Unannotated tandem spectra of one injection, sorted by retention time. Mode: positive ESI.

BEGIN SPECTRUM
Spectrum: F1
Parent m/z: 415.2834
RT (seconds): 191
70.0339; 11%
86.0661; 99%
93.0433; 6%
102.0252; 7%
103.0259; 6%
105.0417; 14%
120.0559; 20%
121.0385; 7%
125.9967; 6%
132.0761; 19%
143.0936; 100%
144.0567; 30%
144.0959; 9%
145.0634; 9%
147.0600; 8%
156.0571; 7%
158.0751; 8%
159.0676; 8%
170.0364; 9%
171.0910; 57%
172.0944; 16%
181.1095; 6%
185.0771; 7%
195.1306; 10%
211.0694; 6%
212.1093; 6%
237.1400; 7%
245.1699; 29%
255.1539; 8%
256.1918; 6%
259.0523; 6%
270.1045; 10%
273.1677; 6%
275.1215; 7%
302.1952; 7%
413.1864; 7%
END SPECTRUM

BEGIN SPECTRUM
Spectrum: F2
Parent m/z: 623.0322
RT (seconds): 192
289.9319; 5%
290.9144; 4%
331.9440; 7%
351.9499; 7%
353.9445; 4%
393.9641; 16%
413.9714; 11%
415.9667; 8%
455.9823; 13%
457.9807; 4%
475.9898; 16%
477.9837; 27%
478.9822; 4%
540.0031; 76%
541.0081; 6%
558.0141; 26%
623.0309; 100%
END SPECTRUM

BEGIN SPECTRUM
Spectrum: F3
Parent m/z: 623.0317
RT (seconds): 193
289.9301; 5%
331.9435; 11%
333.9417; 4%
351.9497; 8%
353.9489; 5%
373.9531; 4%
393.9624; 20%
413.9691; 14%
415.9664; 13%
455.9831; 16%
457.9781; 5%
475.9894; 21%
477.9856; 29%
540.0035; 87%
541.0066; 10%
558.0140; 25%
623.0316; 100%
END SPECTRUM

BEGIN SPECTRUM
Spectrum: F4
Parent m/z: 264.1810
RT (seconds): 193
84.0500; 6%
91.0247; 3%
93.0387; 3%
96.0149; 8%
103.0262; 7%
105.0160; 3%
105.0418; 5%
113.0451; 3%
121.0383; 100%
122.0415; 5%
130.0394; 2%
133.0389; 3%
144.0567; 7%
150.0675; 8%
152.0855; 6%
166.0452; 5%
169.1108; 17%
170.1159; 3%
181.0544; 4%
182.0625; 14%
183.0712; 7%
193.1110; 4%
204.0631; 8%
206.0672; 7%
208.0681; 2%
209.0889; 3%
210.0873; 3%
219.0772; 2%
220.0814; 3%
221.0900; 27%
222.0905; 9%
237.1095; 4%
238.1157; 4%
249.1072; 4%
249.1778; 2%
262.1192; 3%
END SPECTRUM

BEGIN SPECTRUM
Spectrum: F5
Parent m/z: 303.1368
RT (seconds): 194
79.0241; 3%
103.0265; 9%
104.0293; 3%
105.0417; 100%
106.0433; 5%
120.0530; 2%
121.0385; 2%
134.0110; 2%
144.0559; 9%
156.0545; 2%
187.1008; 6%
188.0923; 3%
199.0681; 6%
231.0982; 5%
258.1424; 2%
301.1792; 18%
303.1359; 18%
END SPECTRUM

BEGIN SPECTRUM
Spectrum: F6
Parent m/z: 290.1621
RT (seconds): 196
95.0213; 2%
99.0514; 1%
100.0853; 1%
103.0270; 3%
105.0422; 9%
106.0433; 3%
123.0203; 1%
127.0860; 2%
131.0436; 1%
144.0561; 7%
145.0663; 2%
150.0273; 2%
155.0641; 1%
163.0405; 4%
164.0486; 25%
165.0544; 3%
171.0659; 2%
174.0768; 2%
176.0382; 1%
176.0932; 2%
177.0542; 1%
190.0652; 6%
191.0150; 2%
204.0764; 2%
215.0661; 2%
219.0972; 2%
226.0654; 1%
228.1783; 2%
234.0931; 2%
246.0892; 2%
270.2304; 1%
272.2421; 4%
288.1248; 7%
288.2016; 3%
288.2403; 2%
290.1611; 100%
END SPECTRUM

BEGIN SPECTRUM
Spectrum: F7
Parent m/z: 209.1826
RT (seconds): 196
83.0300; 100%
98.0304; 4%
111.0199; 3%
137.0482; 9%
137.0828; 13%
139.0986; 82%
140.1050; 8%
153.0477; 7%
153.1154; 37%
154.1179; 4%
155.1261; 4%
207.0734; 3%
207.1269; 4%
207.1674; 14%
209.1824; 91%
END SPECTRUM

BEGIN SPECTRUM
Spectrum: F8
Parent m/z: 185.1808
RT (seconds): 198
91.0272; 4%
95.0549; 6%
98.9463; 3%
109.0752; 5%
115.0960; 58%
116.1013; 4%
117.0457; 5%
130.9765; 4%
147.0572; 5%
154.0518; 4%
161.9863; 4%
185.1806; 100%
END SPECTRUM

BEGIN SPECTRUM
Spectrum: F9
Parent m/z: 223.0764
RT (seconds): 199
67.0221; 6%
81.0392; 9%
95.0315; 8%
106.0424; 6%
110.0441; 8%
110.0549; 9%
115.0271; 6%
119.0605; 6%
134.0779; 5%
136.9964; 6%
151.0996; 100%
152.1034; 15%
156.0567; 15%
163.1108; 5%
164.0457; 6%
166.0965; 5%
167.1335; 7%
168.0586; 7%
175.0622; 6%
176.9583; 8%
221.1835; 71%
END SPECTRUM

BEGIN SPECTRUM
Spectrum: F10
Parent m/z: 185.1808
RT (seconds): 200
84.9302; 1%
88.0804; 2%
115.0964; 35%
116.0999; 3%
129.0461; 2%
143.0630; 2%
185.1806; 100%
END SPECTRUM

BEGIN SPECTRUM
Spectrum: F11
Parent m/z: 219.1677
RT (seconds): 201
79.0229; 6%
103.0249; 7%
105.0149; 3%
105.0419; 100%
106.0451; 8%
149.0834; 21%
150.0863; 3%
151.1001; 7%
219.1670; 44%
END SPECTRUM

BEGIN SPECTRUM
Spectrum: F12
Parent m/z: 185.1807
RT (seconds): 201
72.0485; 8%
91.0214; 6%
97.9399; 7%
103.0264; 6%
115.0958; 70%
124.9412; 6%
185.1807; 100%
END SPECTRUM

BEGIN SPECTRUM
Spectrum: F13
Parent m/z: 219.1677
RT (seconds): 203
79.0232; 5%
103.0255; 9%
105.0159; 2%
105.0418; 100%
106.0455; 6%
149.0833; 10%
219.1677; 36%
END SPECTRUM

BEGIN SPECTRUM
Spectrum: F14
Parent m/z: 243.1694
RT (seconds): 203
77.0061; 4%
79.0228; 7%
95.0188; 2%
96.0376; 2%
103.0260; 10%
105.0416; 100%
106.0452; 4%
137.0469; 6%
139.0975; 3%
144.0573; 5%
167.0165; 5%
179.0178; 4%
185.0268; 7%
187.0544; 2%
187.1028; 43%
188.1071; 4%
193.0328; 2%
197.0334; 3%
203.0405; 12%
211.0453; 2%
215.0419; 5%
215.0874; 3%
223.0465; 5%
228.0588; 2%
229.0591; 4%
241.0590; 10%
241.1174; 3%
241.1528; 4%
243.1686; 56%
END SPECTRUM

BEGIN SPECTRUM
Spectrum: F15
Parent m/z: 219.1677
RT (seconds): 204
79.0228; 6%
103.0260; 9%
105.0416; 100%
106.0455; 6%
149.0837; 12%
151.0991; 2%
219.1678; 42%
END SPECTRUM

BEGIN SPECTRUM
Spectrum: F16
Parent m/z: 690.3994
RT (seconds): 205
72.0486; 13%
86.0651; 26%
129.0783; 31%
132.0768; 26%
143.0939; 43%
157.0741; 21%
171.0930; 13%
183.1289; 36%
186.0678; 13%
189.1032; 100%
190.1053; 14%
211.1271; 49%
244.0815; 17%
288.1813; 39%
297.1078; 11%
299.1625; 23%
301.1364; 13%
324.2158; 19%
361.2246; 26%
368.1859; 11%
368.6900; 14%
416.7123; 16%
482.7722; 27%
483.2715; 12%
509.3054; 54%
510.3099; 16%
518.2924; 44%
518.7917; 38%
519.2931; 14%
546.8040; 29%
573.8335; 11%
594.3974; 17%
596.3367; 14%
596.8376; 11%
622.3909; 72%
623.3936; 15%
END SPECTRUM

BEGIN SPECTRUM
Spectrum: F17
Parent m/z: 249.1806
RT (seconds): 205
77.0057; 3%
79.0231; 5%
103.0268; 4%
105.0166; 3%
105.0421; 100%
106.0445; 4%
119.0586; 5%
121.0762; 2%
122.0663; 2%
128.0368; 2%
130.0372; 4%
131.0605; 5%
133.0791; 3%
134.0751; 3%
145.0456; 3%
145.0767; 3%
149.0367; 2%
179.0963; 6%
180.0989; 2%
185.0558; 3%
185.1151; 3%
205.0673; 2%
249.1803; 82%
END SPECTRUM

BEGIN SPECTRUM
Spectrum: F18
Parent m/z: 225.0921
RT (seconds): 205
84.0488; 5%
97.0471; 79%
105.0418; 4%
110.0428; 5%
134.0743; 4%
138.9936; 4%
144.0575; 5%
152.1193; 3%
153.1151; 79%
154.1204; 6%
156.0585; 5%
164.1217; 3%
167.0357; 4%
167.1329; 30%
168.1345; 3%
194.1477; 8%
203.0968; 6%
223.1998; 100%
END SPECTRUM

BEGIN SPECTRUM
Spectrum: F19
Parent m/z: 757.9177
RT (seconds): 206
72.0484; 31%
86.0662; 80%
120.0544; 42%
129.0750; 16%
143.0936; 71%
157.0738; 27%
166.0644; 100%
167.0673; 19%
171.0908; 80%
183.1281; 39%
211.1247; 30%
214.0996; 39%
279.1551; 74%
280.1580; 16%
324.2143; 21%
327.1920; 18%
336.1815; 43%
381.2393; 16%
435.2545; 16%
476.7522; 23%
477.2558; 19%
492.2763; 22%
509.3022; 24%
512.2752; 64%
512.7755; 36%
540.7838; 64%
541.2850; 48%
541.7861; 23%
590.3213; 31%
590.8204; 26%
610.3530; 26%
618.8318; 71%
619.3322; 45%
619.8311; 26%
709.4280; 35%
710.4280; 18%
END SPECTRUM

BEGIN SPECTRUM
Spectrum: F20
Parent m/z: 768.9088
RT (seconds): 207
70.0325; 13%
72.0487; 11%
86.0665; 25%
116.0441; 42%
120.0541; 56%
143.0939; 17%
159.0699; 15%
166.0644; 26%
171.0912; 22%
183.1282; 100%
184.1335; 13%
211.1253; 85%
212.1267; 10%
214.0998; 11%
217.1124; 10%
245.1106; 11%
263.1231; 42%
279.1566; 23%
324.2161; 27%
336.1805; 15%
340.1538; 11%
381.2416; 12%
475.2354; 27%
475.7361; 10%
509.3027; 13%
512.2707; 13%
540.7854; 11%
553.2672; 15%
598.3073; 16%
618.8319; 15%
619.3375; 13%
624.3103; 14%
629.8270; 12%
664.3399; 11%
709.4268; 11%
768.9067; 90%
END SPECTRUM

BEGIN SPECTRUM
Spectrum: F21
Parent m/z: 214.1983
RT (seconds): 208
71.0536; 7%
77.0090; 3%
79.0226; 8%
84.9282; 8%
93.0422; 4%
100.0837; 35%
103.0262; 8%
105.0416; 100%
106.0445; 17%
128.0389; 3%
141.0453; 6%
157.0801; 3%
158.0466; 3%
159.0958; 3%
170.0768; 4%
172.0908; 18%
183.0584; 3%
199.1204; 3%
END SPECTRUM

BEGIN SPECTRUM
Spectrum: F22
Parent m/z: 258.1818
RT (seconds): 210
97.0471; 4%
103.0261; 3%
105.0419; 39%
106.0456; 3%
115.0959; 11%
117.0428; 4%
143.0485; 3%
144.0566; 100%
145.0604; 9%
153.1145; 2%
201.1198; 26%
202.1223; 5%
END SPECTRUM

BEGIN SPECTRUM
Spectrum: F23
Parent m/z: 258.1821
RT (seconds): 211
73.0936; 4%
95.0301; 5%
97.0487; 5%
103.0246; 10%
105.0413; 66%
106.0457; 9%
107.0484; 4%
115.0955; 15%
117.0417; 12%
144.0288; 4%
144.0562; 100%
145.0644; 6%
148.9881; 5%
152.0410; 5%
153.1133; 5%
158.0367; 7%
160.0522; 5%
171.0661; 4%
172.0486; 4%
185.0511; 7%
189.0994; 5%
200.0869; 5%
201.1189; 40%
202.1223; 12%
250.0258; 4%
256.1550; 4%
END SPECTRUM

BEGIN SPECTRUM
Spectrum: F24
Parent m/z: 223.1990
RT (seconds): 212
83.0298; 66%
97.0479; 8%
151.1059; 3%
153.1151; 100%
154.1192; 7%
167.1321; 12%
223.1990; 81%
END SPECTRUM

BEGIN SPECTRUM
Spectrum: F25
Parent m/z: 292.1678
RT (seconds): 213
95.0313; 2%
105.0420; 23%
109.0490; 2%
117.0436; 5%
130.0434; 2%
134.0709; 2%
137.0458; 5%
143.0494; 4%
144.0570; 100%
145.0591; 11%
149.0839; 31%
165.1167; 19%
207.1290; 10%
225.1440; 9%
237.1118; 3%
238.1157; 26%
274.2026; 5%
292.1660; 6%
END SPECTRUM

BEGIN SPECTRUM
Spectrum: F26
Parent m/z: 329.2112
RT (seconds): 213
79.0238; 2%
81.0382; 1%
103.0222; 1%
105.0420; 32%
106.0452; 3%
131.0608; 1%
137.0437; 2%
144.0562; 3%
164.0898; 1%
184.0930; 2%
185.0745; 1%
187.0505; 1%
189.0833; 2%
199.1030; 11%
209.1042; 2%
211.1008; 1%
214.1277; 1%
225.1447; 2%
241.1174; 8%
242.1214; 1%
243.0891; 1%
259.1257; 8%
260.1331; 1%
261.0977; 1%
266.1773; 7%
267.1789; 2%
269.1865; 2%
270.1949; 1%
279.1899; 1%
284.1944; 1%
311.1968; 2%
312.1978; 2%
314.1602; 2%
327.1017; 1%
327.2087; 1%
329.2108; 100%
END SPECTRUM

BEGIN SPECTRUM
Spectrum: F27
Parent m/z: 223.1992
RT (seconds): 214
83.0297; 30%
153.1154; 100%
154.1187; 7%
167.1325; 2%
223.1994; 84%
END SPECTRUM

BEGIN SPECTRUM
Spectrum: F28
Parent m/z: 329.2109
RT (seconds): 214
79.0209; 1%
91.0254; 1%
95.0321; 1%
103.0256; 3%
105.0416; 37%
106.0291; 1%
106.0446; 2%
137.0465; 7%
138.1028; 1%
144.0189; 1%
144.0569; 41%
145.0417; 1%
145.0607; 3%
148.0884; 1%
155.0578; 2%
165.1154; 3%
166.1206; 1%
173.0441; 1%
183.0580; 1%
185.0759; 1%
188.0956; 2%
199.1044; 3%
202.1271; 2%
203.1190; 1%
207.1312; 5%
224.1340; 1%
225.1403; 1%
243.0855; 2%
259.1289; 24%
260.1311; 3%
263.2324; 3%
266.1756; 3%
269.1874; 1%
270.1789; 1%
327.1978; 2%
329.2109; 100%
END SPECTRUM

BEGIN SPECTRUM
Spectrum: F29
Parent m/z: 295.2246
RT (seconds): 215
95.0323; 2%
95.0551; 1%
97.0478; 1%
103.0259; 1%
105.0413; 3%
106.0460; 1%
109.0486; 3%
117.0414; 1%
130.9749; 1%
136.0500; 1%
137.0466; 12%
143.0494; 1%
144.0560; 8%
145.0600; 4%
149.0851; 1%
153.1140; 2%
155.0586; 3%
163.0099; 1%
165.1164; 26%
166.1230; 2%
179.1321; 3%
180.1433; 1%
207.1302; 24%
208.1336; 4%
210.1669; 1%
225.1421; 18%
226.1450; 2%
235.1152; 1%
235.2011; 4%
237.1070; 1%
238.1157; 5%
239.1212; 2%
239.1620; 1%
257.1419; 1%
277.2117; 3%
295.2249; 100%
END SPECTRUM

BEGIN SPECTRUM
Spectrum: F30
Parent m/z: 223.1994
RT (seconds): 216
83.0295; 28%
153.1154; 100%
154.1182; 8%
223.1989; 70%
END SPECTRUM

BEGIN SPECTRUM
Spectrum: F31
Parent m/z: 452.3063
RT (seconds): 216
86.0671; 2%
95.0308; 3%
105.0417; 11%
107.0229; 4%
110.0431; 46%
113.0443; 4%
119.0550; 2%
129.0376; 2%
130.0381; 3%
136.0236; 2%
139.0876; 6%
140.0908; 3%
144.0553; 7%
149.0728; 2%
156.0542; 48%
185.0797; 4%
185.1395; 2%
191.0906; 3%
274.0901; 2%
296.1224; 2%
309.1098; 3%
315.1921; 3%
335.1820; 3%
338.1641; 2%
349.1458; 2%
388.2889; 3%
391.1315; 2%
391.2862; 7%
406.3020; 34%
407.3060; 9%
408.3118; 6%
432.2722; 4%
449.2976; 4%
450.2702; 5%
450.3665; 3%
452.3060; 100%
END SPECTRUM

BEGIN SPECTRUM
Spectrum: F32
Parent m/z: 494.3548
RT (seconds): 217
95.0311; 17%
105.0416; 2%
113.0441; 43%
114.0475; 2%
121.0735; 5%
279.1565; 10%
280.1612; 2%
391.2868; 100%
392.2903; 28%
393.2954; 4%
407.2857; 3%
450.3632; 75%
451.3671; 26%
452.3687; 2%
494.3568; 3%
END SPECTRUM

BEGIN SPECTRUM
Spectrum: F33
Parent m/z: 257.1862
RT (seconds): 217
79.0233; 3%
83.0298; 5%
103.0261; 7%
105.0417; 100%
106.0454; 9%
153.1162; 5%
187.1025; 48%
188.1046; 6%
257.1859; 84%
END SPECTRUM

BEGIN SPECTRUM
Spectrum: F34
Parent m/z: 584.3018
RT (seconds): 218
70.0325; 33%
86.0661; 17%
115.0587; 21%
120.0539; 11%
126.0284; 11%
130.0238; 40%
147.0527; 55%
195.0911; 9%
217.1153; 17%
245.1124; 10%
269.0929; 100%
270.0954; 29%
284.1260; 10%
342.1727; 15%
359.1966; 13%
411.1897; 15%
426.2278; 24%
440.2242; 16%
440.7218; 14%
470.2691; 11%
478.2206; 18%
478.7251; 14%
479.2259; 10%
497.2662; 26%
497.7644; 13%
498.2656; 12%
511.2662; 9%
513.7589; 16%
514.2620; 18%
527.7596; 29%
528.2575; 15%
557.2474; 18%
569.2515; 22%
570.2968; 21%
570.8032; 19%
584.3051; 18%
END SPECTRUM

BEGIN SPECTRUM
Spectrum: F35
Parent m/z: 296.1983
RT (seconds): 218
83.0290; 7%
95.0310; 10%
100.0458; 5%
105.0421; 4%
117.0444; 4%
121.0113; 3%
121.0501; 3%
128.0835; 2%
137.0477; 2%
139.0253; 7%
140.0831; 17%
143.0493; 4%
144.0565; 100%
145.0603; 11%
153.1157; 52%
154.1117; 17%
163.0113; 3%
166.1008; 4%
180.1236; 3%
192.1564; 4%
198.1018; 2%
210.1655; 19%
235.1285; 5%
236.1835; 6%
265.1942; 4%
294.1961; 5%
296.1976; 9%
END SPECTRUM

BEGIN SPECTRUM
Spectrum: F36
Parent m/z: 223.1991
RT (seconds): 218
83.0293; 20%
153.1156; 80%
154.1187; 7%
223.1993; 100%
END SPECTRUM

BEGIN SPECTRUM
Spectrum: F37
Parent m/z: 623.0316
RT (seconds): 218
200.0834; 9%
201.0672; 8%
269.0930; 26%
270.0970; 6%
289.9291; 5%
331.9409; 8%
351.9501; 6%
353.9473; 4%
393.9621; 16%
413.9702; 11%
415.9652; 11%
455.9823; 15%
457.9791; 5%
475.9887; 18%
477.9855; 32%
478.9866; 5%
540.0036; 86%
541.0044; 11%
558.0146; 26%
623.0320; 100%
END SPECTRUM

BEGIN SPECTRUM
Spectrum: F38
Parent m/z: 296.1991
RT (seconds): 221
83.0298; 4%
105.0398; 2%
117.0384; 2%
137.0479; 3%
140.0805; 2%
144.0569; 100%
145.0599; 9%
153.1154; 67%
154.1176; 8%
207.1301; 4%
225.1422; 12%
226.1420; 3%
294.1877; 4%
296.1996; 10%
END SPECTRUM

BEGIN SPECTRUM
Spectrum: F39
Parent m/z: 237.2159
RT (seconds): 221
81.0377; 2%
97.0470; 45%
98.0488; 2%
105.0414; 6%
108.0597; 2%
111.0653; 2%
117.0432; 2%
119.0587; 2%
121.9633; 2%
126.1040; 2%
144.0548; 3%
145.0745; 2%
150.0380; 2%
151.1006; 3%
165.1142; 2%
167.1321; 70%
168.1357; 10%
177.0310; 2%
181.1473; 3%
237.2161; 100%
END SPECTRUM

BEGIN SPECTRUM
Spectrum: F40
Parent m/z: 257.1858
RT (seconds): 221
79.0234; 6%
91.0250; 4%
103.0251; 12%
105.0203; 4%
105.0416; 93%
106.0445; 12%
109.0732; 4%
130.9726; 4%
141.0854; 6%
152.0816; 6%
153.1165; 6%
160.0826; 4%
165.0859; 6%
186.0712; 16%
187.1020; 33%
188.1060; 5%
197.0804; 4%
237.1807; 11%
255.1815; 4%
257.1852; 100%
END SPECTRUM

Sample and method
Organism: Xerocomellus mendocinensis
Instrument: impact HD
Study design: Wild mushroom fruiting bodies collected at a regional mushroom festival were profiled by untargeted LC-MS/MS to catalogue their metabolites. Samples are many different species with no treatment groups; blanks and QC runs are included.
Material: mushroom fruiting body tissue
Extract: methanol
Setting: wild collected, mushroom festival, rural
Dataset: Mount Pisgah Mushrooms 2019 Samples
Tags: Mushrooms, Mount Pisgah
Repository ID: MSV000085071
